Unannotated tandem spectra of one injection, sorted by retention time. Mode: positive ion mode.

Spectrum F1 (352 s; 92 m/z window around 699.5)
strong (>30%): 673.4434 672.4391
medium (5-30%): 716.4011 695.4224 694.4200 674.4429
weak (<5%): 717.4019 655.4092

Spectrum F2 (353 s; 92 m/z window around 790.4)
strong (>30%): 749.4124 748.9213
medium (5-30%): 938.5409 820.4295 810.4428 750.4022 749.9238 748.3384 726.3582 718.3300 716.3993 702.3536 694.4168 672.4373

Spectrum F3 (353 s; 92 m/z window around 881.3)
strong (>30%): 977.4651 971.4579 913.4583 866.9380 866.4340 748.3302 718.3226 717.4015 716.3997 702.3523 694.4135 686.3803 680.3693 672.4336

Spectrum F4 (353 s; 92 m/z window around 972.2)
strong (>30%): 934.5170 933.5126
medium (5-30%): 977.4752 956.4922 955.4901 935.5165
weak (<5%): 978.4738 957.4976 938.5348 936.5192 786.4445 489.2394

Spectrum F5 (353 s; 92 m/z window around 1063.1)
strong (>30%): 979.4202 977.4756 939.4313 933.4137 717.3992 716.3961 702.3517 694.4153 686.3881 672.4361
medium (5-30%): 978.4743 934.4169 933.5176 695.4161

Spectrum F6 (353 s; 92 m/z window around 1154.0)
strong (>30%): 1174.6119 1173.6113 913.4604 716.3978 694.4171 686.3813
medium (5-30%): 1195.5953 1175.6069 914.4580 717.4034 702.3604 695.4204 680.3742 672.4365

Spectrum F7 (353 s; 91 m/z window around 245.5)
strong (>30%): 237.8001 237.4661
medium (5-30%): 299.1513 287.1306 286.7964 281.0476 279.1597 246.8609 243.8713 243.6210 242.7885 223.9862 223.0608 182.9596

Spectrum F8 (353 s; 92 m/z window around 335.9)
strong (>30%): 541.3420 336.7276
medium (5-30%): 542.3447 513.3465 443.2763 442.2735 424.2625 337.7255 337.2258 327.7160 324.4895 318.6314 132.0996
weak (<5%): 514.3483

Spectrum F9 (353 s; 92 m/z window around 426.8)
strong (>30%): 749.3895 506.2679 467.7596 467.2632
medium (5-30%): 820.4254 750.3925 662.3546 507.2711 468.2595 458.2518 428.2461 185.1253 157.1304
weak (<5%): 433.7219

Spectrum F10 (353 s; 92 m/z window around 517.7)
strong (>30%): 541.3417
medium (5-30%): 542.3438 513.3469 506.2665 493.6127 486.2307 478.7499 478.2479 441.7963
weak (<5%): 598.2881 543.3459 514.3502 499.6129 493.9435

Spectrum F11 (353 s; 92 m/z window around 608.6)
strong (>30%): 913.4565 457.7335 457.2333
medium (5-30%): 914.4608 817.4067 816.4049 588.3086 587.8128 587.3076 578.2937 577.9605 458.2336 261.1568 233.1624

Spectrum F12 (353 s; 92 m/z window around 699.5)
strong (>30%): 673.4413 672.4381
medium (5-30%): 716.3995 695.4191 694.4175 674.4415
weak (<5%): 717.4007 686.3894 655.4079

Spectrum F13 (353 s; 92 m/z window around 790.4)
strong (>30%): 750.3920 749.4030 748.9239
medium (5-30%): 820.4258 749.9249 748.3358 719.3323 718.3270 717.4006 716.3980 708.3661 702.3539 694.4128 672.4361

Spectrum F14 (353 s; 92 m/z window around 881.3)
strong (>30%): 971.4583 914.4599 913.4582 867.4413 866.9429 866.4336 748.3406 718.3296 717.4017 716.3982 702.3533 694.4180 686.3845 672.4363

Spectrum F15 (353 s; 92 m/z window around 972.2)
strong (>30%): 934.5176 933.5147
medium (5-30%): 978.4803 977.4763 956.4932 955.4927 935.5204
weak (<5%): 947.4604 936.5214 786.4421 489.2427

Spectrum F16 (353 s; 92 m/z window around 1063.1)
strong (>30%): 979.4060 978.4774 977.4727 949.3885 940.4335 939.4310 934.4161 933.4229 717.4020 716.3992 702.3550 694.4153 686.3895
medium (5-30%): 980.4064

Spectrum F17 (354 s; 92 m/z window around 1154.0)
strong (>30%): 1174.6123 1173.6130 913.4558
medium (5-30%): 1196.5948 1195.5961 1175.6095 977.4729 915.4575 914.4602 716.3932 702.3502 694.4163 686.3871 672.4373

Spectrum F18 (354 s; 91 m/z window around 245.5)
strong (>30%): 243.6209 237.8013 237.4678
medium (5-30%): 299.1548 286.7975 281.0489 279.1580 267.0592 246.8601 243.8709 223.9854 223.0611 182.9589 149.0202

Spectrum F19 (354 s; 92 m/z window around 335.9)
strong (>30%): 541.3417 336.7249
medium (5-30%): 542.3441 513.3455 442.2722 424.2616 337.7267 337.2260 324.4894 132.0996
weak (<5%): 543.3455 514.3483 443.2771 327.7170

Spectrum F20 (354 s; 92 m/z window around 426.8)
strong (>30%): 749.3877 506.2672 467.7599 467.2617
medium (5-30%): 820.4243 750.3909 507.2696 468.2607 458.2522 428.2446 185.1256
weak (<5%): 662.3553 433.7188 157.1302

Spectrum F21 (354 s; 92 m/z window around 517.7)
strong (>30%): 541.3410 502.2636
medium (5-30%): 542.3417 513.3445 506.2662 503.2657 486.2290 478.7458 478.2464 441.7957
weak (<5%): 543.3436 494.2179 493.6113 479.2457

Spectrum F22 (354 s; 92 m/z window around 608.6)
strong (>30%): 913.4567 457.7339 457.2323
medium (5-30%): 914.4600 817.4025 816.4020 587.8094 587.3093 578.2949 577.9590 458.2329 283.1245 261.1567 233.1614

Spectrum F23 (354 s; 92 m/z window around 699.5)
strong (>30%): 673.4399 672.4370
medium (5-30%): 716.3966 695.4205 694.4160 674.4398
weak (<5%): 717.3994 668.7494

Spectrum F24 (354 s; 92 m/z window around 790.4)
strong (>30%): 750.3934 749.3928 748.9197 718.3235 716.3950
medium (5-30%): 820.4222 816.4044 813.4639 751.3951 748.3333 726.3549 708.3654 702.3480 672.4294

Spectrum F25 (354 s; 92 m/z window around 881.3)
strong (>30%): 924.4506 914.4547 913.4510 867.4471 866.9339 866.4374 718.3208 716.3950 702.3560 694.4176
medium (5-30%): 933.5175 915.4560 717.4009 672.4280

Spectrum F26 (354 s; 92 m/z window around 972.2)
strong (>30%): 934.5104 933.5120
medium (5-30%): 978.4766 977.4713 956.4930 955.4919 935.5129
weak (<5%): 957.4949 947.4603 936.5161 790.4086 786.4366 489.2379

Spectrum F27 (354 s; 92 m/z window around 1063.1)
strong (>30%): 1031.4027 979.3951 977.4626 955.4191 952.4758 941.4102 940.4316 939.4167 933.5123 933.4169 716.4059 694.4238 672.4379 616.2985

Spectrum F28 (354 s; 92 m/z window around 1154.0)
strong (>30%): 1174.6062 1173.6083 913.4566
medium (5-30%): 1196.5964 1195.5901 1176.6094 1175.6034 915.4565 914.4909 914.4563 767.3427 716.3921 672.4342
weak (<5%): 616.2957

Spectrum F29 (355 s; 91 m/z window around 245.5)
strong (>30%): 441.2427 342.1738 286.6732 237.4665 223.0609
medium (5-30%): 287.1703 281.0481 279.1558 267.0573 243.6225 243.1046 237.7990 182.9573 132.0993

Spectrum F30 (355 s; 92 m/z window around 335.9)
strong (>30%): 541.3419 336.7230
medium (5-30%): 542.3433 513.3463 442.2728 424.2614 337.7247 337.2249 324.4894 305.6437 281.0474 132.0999
weak (<5%): 327.7156 297.0788

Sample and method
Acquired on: TripleTOF 6600
